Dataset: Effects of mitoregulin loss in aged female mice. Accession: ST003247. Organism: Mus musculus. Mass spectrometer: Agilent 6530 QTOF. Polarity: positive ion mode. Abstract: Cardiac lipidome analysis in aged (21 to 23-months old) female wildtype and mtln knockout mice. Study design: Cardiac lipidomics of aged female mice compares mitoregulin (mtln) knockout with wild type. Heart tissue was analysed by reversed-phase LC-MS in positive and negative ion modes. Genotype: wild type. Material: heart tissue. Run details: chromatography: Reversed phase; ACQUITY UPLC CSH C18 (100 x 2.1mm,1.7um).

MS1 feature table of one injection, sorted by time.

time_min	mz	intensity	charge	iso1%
3.74	306.203	1.8e3	-	-
3.74	540.844	1.8e3	-	-
3.75	283.263	2.3e4	1	18
3.75	365.266	2.3e4	1	26
3.75	343.285	1.1e4	-	-
3.75	803.008	8.4e3	2	93
3.75	634.758	7.4e3	-	-
3.75	546.687	6.9e3	3	68
3.75	265.253	2.9e3	-	-
3.75	410.268	2.6e3	-	-
3.75	409.767	2.4e3	-	-
3.75	349.291	1.9e3	-	-
3.76	546.020	7.9e3	-	-
3.76	818.525	6.9e3	2	97
3.76	679.419	3.2e3	-	-
3.76	366.330	2.3e3	-	-
3.76	555.041	1.7e3	-	-
3.77	500.275	5.4e3	2	53
3.77	476.070	4.4e3	-	-
3.77	674.462	4.2e3	1	48
3.77	549.358	2.8e3	-	-
3.77	999.535	2.4e3	1	64
3.77	410.020	2.2e3	2	51
3.77	758.460	2.1e3	3	109
3.78	469.294	9.5e3	1	28
3.78	547.366	4.0e3	-	-
3.78	505.336	1.8e3	-	-
3.79	431.338	1.2e4	-	-
3.79	413.328	8.7e3	1	35
3.79	437.346	5.5e3	1	25
3.79	432.335	3.6e3	-	-
3.79	806.646	3.5e3	1	61
3.79	395.362	3.0e3	-	-
3.79	427.424	2.5e3	-	-
3.79	569.353	2.0e3	-	-
3.79	446.306	1.9e3	-	-
3.79	476.821	1.7e3	-	-
3.81	356.350	5.9e3	-	-
3.81	261.131	2.7e3	-	-
3.81	759.129	1.9e3	-	-
3.81	338.334	1.9e3	-	-
3.82	282.279	2.1e4	-	-
3.82	455.457	1.7e4	1	31
3.82	700.407	8.1e3	1	43
3.82	392.294	6.3e3	1	30
3.82	212.200	5.9e3	-	-
3.82	370.363	2.1e3	-	-
3.82	398.371	1.7e3	-	-
3.82	351.248	1.7e3	-	-
3.83	399.393	4.5e3	-	-
3.83	729.647	3.7e3	1	47
3.83	317.145	2.5e3	-	-
3.83	770.484	2.0e3	1	61
3.84	453.434	3.6e3	-	-
3.84	360.345	3.2e3	-	-
3.84	525.690	2.4e3	-	-
3.84	649.434	1.8e3	-	-
3.84	554.707	1.7e3	-	-
3.85	330.336	3.4e3	-	-
3.85	263.179	3.3e3	-	-
3.85	805.973	2.5e3	2	101
3.85	541.036	1.8e3	-	-
3.85	133.078	1.7e3	-	-
3.85	588.714	1.7e3	-	-
3.87	636.418	2.0e3	-	-
3.87	453.173	1.9e3	-	-
3.87	815.508	1.9e3	-	-
3.87	364.351	1.8e3	-	-
3.88	635.092	4.6e3	-	-
3.88	503.323	4.5e3	-	-
3.88	283.176	3.7e3	-	-
3.88	394.290	3.6e3	1	37
3.88	1008.649	3.0e3	1	33
3.88	739.459	2.8e3	-	-
3.88	369.243	1.9e3	-	-
3.88	420.332	1.7e3	-	-
3.89	331.284	2.3e4	1	27
3.89	353.266	2.1e4	1	26
3.89	683.543	1.7e4	1	39
3.89	348.310	1.1e4	1	26
3.89	510.390	6.2e3	-	-
3.89	313.273	4.2e3	-	-
3.89	467.337	3.6e3	-	-
3.89	256.176	3.4e3	1	27
3.89	691.528	2.7e3	-	-
3.89	140.068	2.4e3	-	-
3.89	951.130	2.3e3	2	122
3.89	881.560	2.1e3	2	59
3.89	214.181	1.7e3	-	-
3.89	814.500	1.7e3	-	-
3.90	531.277	1.7e4	1	37
3.90	366.335	2.8e3	-	-
3.90	466.332	2.3e3	-	-
3.90	388.318	1.9e3	-	-
3.90	768.514	1.8e3	-	-
3.90	462.385	1.7e3	-	-
3.91	437.194	1.2e4	1	27
3.91	553.256	5.3e3	1	37
3.91	363.255	2.3e3	-	-
3.91	269.278	2.2e3	-	-
3.92	538.386	7.0e3	1	34
3.92	767.491	4.6e3	-	-
3.92	380.350	3.6e3	-	-
3.92	422.396	3.5e3	1	30
3.92	415.338	2.8e3	-	-
3.92	316.213	2.7e3	-	-
3.92	437.328	2.6e3	-	-
3.92	599.391	2.2e3	-	-
3.92	488.307	2.1e3	-	-
3.94	358.367	4.5e3	-	-
3.94	476.571	2.9e3	-	-
3.94	728.817	2.7e3	1	51
3.94	729.484	2.6e3	-	-
3.94	607.463	2.6e3	-	-
3.94	567.472	2.3e3	-	-
3.94	767.831	2.0e3	-	-
3.94	611.389	1.8e3	-	-
3.95	546.865	2.8e3	1	35
3.95	402.336	2.1e3	-	-
3.95	597.388	2.0e3	-	-
3.95	620.083	2.0e3	-	-
3.95	541.046	1.9e3	-	-
3.95	942.580	1.9e3	1	57
3.95	576.126	1.8e3	-	-
3.95	485.353	1.7e3	1	48
3.96	504.388	1.1e4	-	-
3.96	505.384	3.8e3	1	31
3.96	405.278	3.5e3	2	51
3.96	579.045	2.2e3	-	-
3.96	471.797	2.2e3	-	-
3.96	547.617	1.8e3	-	-
3.97	460.271	3.7e3	-	-
3.97	575.374	3.6e3	2	79
3.97	575.872	3.3e3	-	-
3.97	588.044	3.0e3	3	87
3.97	221.111	3.0e3	-	-
3.97	261.131	2.4e3	-	-
3.97	881.056	2.2e3	-	-
3.97	739.466	2.2e3	-	-
3.97	202.179	1.9e3	-	-
3.98	308.295	1.5e4	-	-
3.98	375.248	3.9e3	-	-
3.98	766.827	3.9e3	3	154
3.98	257.230	3.7e3	-	-
3.98	649.067	2.9e3	3	151
3.98	441.789	2.7e3	-	-
3.98	554.175	2.6e3	-	-
3.98	619.500	2.4e3	1	50
4.00	254.212	5.3e3	-	-
4.00	575.624	4.2e3	-	-
4.00	547.115	3.6e3	-	-
4.00	729.151	3.5e3	-	-
4.00	549.353	3.1e3	-	-
4.00	553.367	2.9e3	-	-
4.00	682.440	2.7e3	-	-
4.00	554.380	2.3e3	-	-
4.00	643.756	1.8e3	3	125
4.00	619.748	1.8e3	-	-
4.00	555.374	1.7e3	-	-
4.01	587.707	3.1e3	-	-
4.02	430.365	9.3e3	-	-
4.02	210.178	6.6e3	-	-
4.02	107.085	3.4e3	-	-
4.02	476.431	2.6e3	-	-
4.02	151.146	2.5e3	-	-
4.02	880.558	2.4e3	-	-
4.02	133.095	2.3e3	-	-
4.02	810.551	2.2e3	-	-
4.02	170.153	2.0e3	-	-
4.02	233.197	1.9e3	-	-
4.03	175.148	2.2e4	1	14
4.03	198.185	1.7e4	-	-
4.03	191.143	1.7e4	1	24
4.03	368.316	1.4e4	-	-
4.03	173.132	1.4e4	1	15
4.03	629.510	1.3e4	1	40
4.03	266.172	1.1e4	-	-
4.03	445.394	9.6e3	1	28
4.03	392.335	8.9e3	1	31
4.03	402.323	8.0e3	1	26
4.03	486.435	7.2e3	-	-
4.03	109.101	6.8e3	-	-
4.03	163.148	6.3e3	-	-
4.03	417.368	4.6e3	1	34
4.03	352.321	4.4e3	1	31
4.03	242.176	4.2e3	-	-
4.03	822.514	4.2e3	-	-
4.03	444.379	3.9e3	-	-
4.03	234.204	3.7e3	-	-
4.03	249.171	3.7e3	-	-
4.03	181.158	3.4e3	-	-
4.03	149.132	3.2e3	-	-
4.03	286.237	3.2e3	-	-
4.03	147.117	2.6e3	-	-
4.03	776.652	2.4e3	-	-
4.03	800.526	2.3e3	1	51
4.03	123.116	2.1e3	-	-
4.03	165.163	1.9e3	-	-
4.03	490.449	1.9e3	-	-
4.03	613.511	1.9e3	-	-
4.03	114.090	1.9e3	-	-
4.03	612.490	1.8e3	-	-
4.03	129.093	1.6e3	-	-
4.04	588.443	5.4e3	-	-
4.04	406.295	4.9e3	1	34
4.04	823.532	3.1e3	-	-
4.04	113.107	2.1e3	-	-
4.06	523.310	1.5e4	-	-
4.06	521.291	1.4e4	1	29
4.06	466.425	1.4e4	1	34
4.06	333.236	1.0e4	1	26
4.06	533.337	7.2e3	2	34
4.06	533.087	5.6e3	2	80
4.06	602.462	3.2e3	-	-
4.06	501.340	1.8e3	-	-
4.06	495.332	1.7e3	-	-
4.07	710.780	1.5e4	3	73
4.07	1065.163	4.1e3	2	124
4.07	587.375	2.9e3	-	-
4.07	555.502	1.9e3	-	-
4.08	1050.655	2.2e4	1	57
4.08	1072.637	8.9e3	1	65
4.08	738.430	5.1e3	-	-
4.08	739.448	3.3e3	-	-
4.08	711.785	2.0e3	-	-
4.09	609.274	1.3e4	1	35
4.09	553.211	1.3e4	1	31
4.09	687.319	1.0e4	1	38
4.09	665.336	7.8e3	1	39
4.09	764.443	3.9e3	1	48
4.09	703.293	2.8e3	-	-
4.10	256.227	2.0e4	1	17
4.10	254.211	7.5e3	-	-
4.10	981.474	4.0e3	1	57
4.10	967.458	3.7e3	1	55
4.10	725.467	3.0e3	-	-
4.10	617.911	1.9e3	-	-
4.11	486.448	2.2e4	-	-
4.11	465.315	6.9e3	1	35
4.11	384.318	3.3e3	-	-
4.11	720.784	1.9e3	-	-
4.11	255.220	1.7e3	-	-
4.13	384.784	3.0e3	-	-
4.14	326.305	3.5e3	-	-
4.14	527.478	2.7e3	-	-
4.14	504.368	1.7e3	-	-
4.15	191.143	1.6e4	1	24
4.15	432.387	1.5e4	1	18
4.15	220.167	9.1e3	-	-
4.15	294.168	5.6e3	-	-
4.15	641.862	3.8e3	1	63
4.15	107.085	3.1e3	-	-
4.15	295.176	3.1e3	-	-
4.15	111.082	2.7e3	-	-
4.15	369.327	2.7e3	-	-
4.15	776.652	2.6e3	-	-
4.15	546.359	2.6e3	-	-
4.15	286.240	1.9e3	-	-
4.15	427.286	1.8e3	-	-
4.15	628.473	1.8e3	-	-
4.15	200.197	1.7e3	-	-
4.16	386.327	2.0e4	1	22
4.16	175.148	1.7e4	-	-
4.16	266.172	1.5e4	1	17
4.16	173.132	1.5e4	1	18
4.16	362.303	1.5e4	-	-
4.16	181.158	1.3e4	1	15
4.16	222.181	1.3e4	-	-
4.16	489.637	1.1e4	3	81
4.16	163.148	1.1e4	1	19
4.16	368.319	8.6e3	-	-
4.16	249.170	7.9e3	-	-
4.16	340.321	7.5e3	-	-
4.16	584.450	6.4e3	1	34
4.16	234.204	6.0e3	-	-
4.16	109.101	5.8e3	-	-
4.16	476.320	5.4e3	-	-
4.16	210.174	3.9e3	-	-
4.16	350.305	3.4e3	1	34
4.16	444.378	3.4e3	-	-
4.16	242.176	3.3e3	-	-
4.16	149.132	2.9e3	-	-
4.16	170.153	2.5e3	-	-
4.16	147.116	2.4e3	-	-
4.16	1466.888	2.4e3	1	94
4.16	133.096	2.3e3	-	-
4.16	784.626	2.0e3	-	-
4.16	237.151	1.8e3	-	-
4.16	123.116	1.7e3	-	-
4.17	399.310	2.2e4	-	-
4.17	377.263	7.9e3	1	31
4.17	500.430	3.4e3	1	49
4.17	719.631	3.2e3	1	46
4.17	157.049	2.9e3	-	-
4.17	806.606	2.5e3	-	-
4.19	421.194	8.1e3	1	30
4.19	214.180	3.6e3	-	-
4.19	635.423	2.2e3	-	-
4.19	635.489	1.9e3	-	-
4.19	627.463	1.7e3	-	-
4.20	630.069	4.9e3	3	110
4.20	944.598	2.8e3	2	111
4.20	556.424	2.1e3	-	-
4.21	938.579	2.0e3	1	58
4.22	531.275	1.5e4	1	35
4.22	328.320	8.4e3	1	25
4.22	618.385	4.4e3	1	45
4.22	798.582	2.1e3	1	58
4.22	682.769	2.1e3	3	69
4.22	505.334	1.6e3	-	-
4.23	334.310	1.2e4	1	25
4.23	433.244	5.6e3	-	-
4.23	632.387	2.9e3	1	37
4.23	695.556	2.4e3	1	49
4.23	348.285	1.8e3	-	-
4.23	617.915	1.7e3	-	-
4.24	410.399	1.7e4	1	31
4.24	654.335	1.9e3	-	-
4.24	481.064	1.8e3	-	-
4.26	456.403	4.5e3	1	28
4.26	552.402	4.2e3	1	37
4.26	124.086	2.1e3	-	-
4.26	480.812	1.9e3	2	85
4.27	437.267	5.0e3	-	-
4.27	640.407	4.5e3	3	101
4.27	261.132	3.5e3	-	-
4.27	460.273	2.8e3	-	-
4.27	239.222	2.7e3	-	-
4.28	641.411	2.8e3	-	-
4.28	960.113	1.8e3	2	123
4.28	480.562	1.7e3	-	-
4.28	681.768	1.7e3	-	-
4.29	389.262	5.3e3	1	33
4.29	850.545	5.1e3	2	93
4.29	303.128	3.6e3	-	-
4.29	331.160	3.3e3	-	-
4.29	567.364	3.0e3	3	100
4.30	317.144	5.0e3	-	-
4.30	482.423	2.5e3	-	-
4.32	455.335	1.3e4	1	28
4.32	435.310	4.5e3	-	-
4.33	450.379	3.4e3	-	-
4.33	225.208	2.8e3	-	-
4.33	646.670	1.9e3	-	-
4.33	690.930	1.7e3	-	-
4.34	421.196	4.3e3	-	-
4.34	682.104	2.2e3	-	-
4.34	429.243	1.9e3	-	-
4.35	414.273	4.1e3	-	-
4.35	646.423	3.1e3	-	-
4.35	384.774	2.7e3	-	-
4.36	656.436	1.4e4	1	49
4.36	586.359	1.1e4	1	49
4.36	322.310	7.4e3	1	27
4.36	569.335	4.3e3	1	44
4.37	284.295	8.8e3	1	22
4.37	595.504	7.5e3	1	40
4.37	635.495	7.1e3	1	34
4.37	670.450	6.2e3	-	-
4.37	382.368	2.7e3	-	-
4.37	488.303	2.2e3	-	-
4.37	404.347	2.0e3	-	-
4.37	493.409	1.8e3	-	-
4.39	457.288	1.2e4	1	36
4.39	502.317	1.2e4	-	-
4.39	558.408	1.1e4	1	40
4.39	544.392	9.9e3	1	38
4.39	474.314	4.9e3	1	36
4.39	516.333	4.5e3	1	53
4.39	809.543	3.1e3	1	62
4.39	377.272	2.4e3	-	-
4.39	496.343	2.0e3	-	-
4.39	430.363	1.8e3	-	-
4.40	524.374	4.4e3	-	-
4.40	172.884	4.2e3	-	-
4.40	481.348	3.5e3	-	-
4.40	767.496	3.4e3	-	-
4.40	854.555	3.3e3	1	66
4.40	604.387	3.2e3	-	-
4.40	279.229	3.1e3	-	-
4.40	453.168	3.0e3	-	-
4.40	225.132	2.2e3	-	-
4.40	856.565	2.1e3	-	-
4.40	196.127	1.9e3	-	-
4.41	437.194	1.4e4	1	26
4.41	140.069	1.2e4	-	-
4.41	288.290	9.3e3	1	24
4.41	604.131	3.9e3	2	46
4.41	804.838	3.8e3	3	141
4.41	466.460	3.4e3	-	-
4.41	274.274	3.3e3	-	-
4.41	261.141	3.1e3	-	-
4.41	1008.147	2.7e3	1	78
4.41	242.211	2.7e3	-	-
4.41	613.384	2.4e3	2	65
4.41	398.362	2.4e3	-	-
4.41	420.343	2.2e3	-	-
4.42	422.326	5.0e3	1	39
4.42	838.557	4.6e3	1	55
4.42	603.881	2.3e3	-	-
